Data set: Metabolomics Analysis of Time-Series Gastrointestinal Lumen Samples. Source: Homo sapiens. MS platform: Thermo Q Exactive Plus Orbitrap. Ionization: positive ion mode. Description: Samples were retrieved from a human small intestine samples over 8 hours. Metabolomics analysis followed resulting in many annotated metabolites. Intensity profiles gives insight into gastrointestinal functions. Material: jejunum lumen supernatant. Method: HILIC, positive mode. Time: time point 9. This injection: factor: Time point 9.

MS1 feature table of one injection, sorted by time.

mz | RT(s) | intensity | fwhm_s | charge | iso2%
88.112 | 723 | 6.9e5 | 3 | 1 | -
111.092 | 724 | 1.2e6 | 2 | - | -
214.036 | 724 | 4.0e5 | 3 | - | -
214.030 | 725 | 5.1e5 | 3 | - | -
139.123 | 725 | 1.1e6 | 27 | - | -
214.033 | 725 | 7.5e5 | 39 | - | -
157.134 | 725 | 2.7e5 | 77 | - | -
88.112 | 726 | 6.8e5 | 3 | - | -
214.075 | 726 | 5.5e5 | 41 | - | -
73.084 | 726 | 4.0e5 | 104 | - | -
142.004 | 726 | 2.2e5 | 15 | - | -
118.066 | 726 | 1.5e6 | 2 | - | -
95.049 | 728 | 7.2e5 | 15 | - | -
74.094 | 728 | 2.0e5 | 5 | - | -
338.343 | 729 | 5.8e5 | 16 | - | -
122.097 | 730 | 8.7e5 | 9 | - | -
89.079 | 730 | 1.8e5 | 15 | - | -
97.969 | 731 | 2.3e5 | 26 | - | -
214.030 | 731 | 4.4e5 | 4 | - | -
118.065 | 733 | 1.9e6 | 3 | - | -
139.123 | 733 | 1.1e6 | 6 | - | -
60.045 | 734 | 9.1e5 | 18 | - | -
73.084 | 734 | 3.3e5 | 16 | - | -
74.099 | 734 | 3.4e5 | 4 | - | -
88.112 | 736 | 7.3e5 | 12 | 1 | -
383.401 | 736 | 5.6e5 | 16 | - | -
214.145 | 736 | 6.1e5 | 8 | - | -
141.139 | 736 | 5.6e5 | 173 | 1 | -
142.004 | 736 | 2.1e5 | 9 | - | -
214.031 | 738 | 5.7e5 | 3 | - | -
77.039 | 739 | 1.9e6 | 10 | - | -
122.097 | 739 | 8.8e5 | 6 | - | -
75.100 | 739 | 1.1e6 | 3 | - | -
111.092 | 740 | 1.4e6 | 4 | - | -
77.039 | 741 | 1.7e6 | 2 | - | -
102.128 | 741 | 1.7e6 | 11 | - | -
139.123 | 741 | 1.1e6 | 10 | - | -
95.049 | 741 | 7.5e5 | 4 | - | -
142.004 | 741 | 2.5e5 | 20 | - | -
105.045 | 742 | 2.8e5 | 60 | - | -
111.092 | 743 | 1.3e6 | 3 | - | -
84.960 | 743 | 5.3e5 | 8 | - | -
77.039 | 744 | 2.0e6 | 10 | - | -
95.049 | 744 | 6.4e5 | 8 | - | -
214.149 | 744 | 7.5e5 | 17 | - | -
118.065 | 744 | 2.3e6 | 10 | - | -
60.045 | 744 | 9.5e5 | 5 | - | -
113.964 | 746 | 2.2e5 | 16 | - | -
102.128 | 747 | 1.8e6 | 4 | 1 | -
214.029 | 747 | 4.3e5 | 9 | - | -
83.061 | 747 | 4.3e5 | 27 | - | -
117.139 | 747 | 2.2e5 | 59 | - | -
214.068 | 747 | 2.0e5 | 15 | - | -
118.065 | 747 | 2.2e6 | 5 | - | -
115.123 | 748 | 5.7e5 | 20 | - | -
214.035 | 748 | 6.5e5 | 11 | - | -
74.098 | 750 | 4.3e5 | 2 | - | -
118.087 | 751 | 1.9e6 | 2 | - | -
102.128 | 751 | 1.6e6 | 11 | - | -
111.092 | 751 | 1.4e6 | 9 | - | -
100.112 | 751 | 3.5e5 | 75 | - | -
114.092 | 752 | 6.5e5 | 50 | 1 | -
118.087 | 752 | 1.8e6 | 3 | - | -
122.097 | 753 | 9.5e5 | 11 | - | -
60.045 | 753 | 8.7e5 | 5 | - | -
111.092 | 754 | 1.4e6 | 8 | - | -
115.123 | 754 | 5.8e5 | 12 | - | -
95.049 | 754 | 6.8e5 | 21 | - | -
73.084 | 754 | 3.3e5 | 37 | - | -
83.061 | 754 | 4.5e5 | 8 | - | -
214.146 | 755 | 7.0e5 | 9 | - | -
74.094 | 756 | 2.0e5 | 3 | - | -
118.066 | 757 | 2.0e6 | 2 | - | -
185.165 | 757 | 2.1e5 | 96 | - | -
78.042 | 757 | 1.9e5 | 29 | - | -
213.229 | 757 | 1.8e5 | 6 | - | -
102.128 | 759 | 1.6e6 | 12 | - | -
111.092 | 761 | 1.3e6 | 6 | - | -
83.061 | 762 | 4.9e5 | 5 | - | -
75.100 | 763 | 1.0e6 | 1 | - | -
60.045 | 764 | 9.9e5 | 2 | - | -
214.035 | 764 | 6.5e5 | 12 | - | -
83.061 | 764 | 4.8e5 | 2 | - | -
77.039 | 764 | 2.1e6 | 11 | - | -
214.149 | 764 | 6.8e5 | 9 | - | -
88.112 | 765 | 6.4e5 | 9 | - | -
142.004 | 765 | 2.0e5 | 16 | - | -
60.045 | 766 | 8.4e5 | 2 | - | -
214.145 | 766 | 5.8e5 | 6 | - | -
90.092 | 768 | 2.1e6 | 3 | - | -
111.092 | 768 | 1.4e6 | 10 | - | -
88.112 | 768 | 6.1e5 | 8 | - | -
83.061 | 768 | 5.7e5 | 12 | - | -
115.123 | 768 | 5.6e5 | 18 | - | -
214.151 | 769 | 3.4e5 | 3 | - | -
139.123 | 770 | 1.2e6 | 30 | - | -
60.045 | 770 | 7.5e5 | 2 | - | -
122.097 | 771 | 1.1e6 | 12 | - | -
90.092 | 771 | 2.0e6 | 12 | - | -
102.128 | 771 | 1.5e6 | 7 | - | -
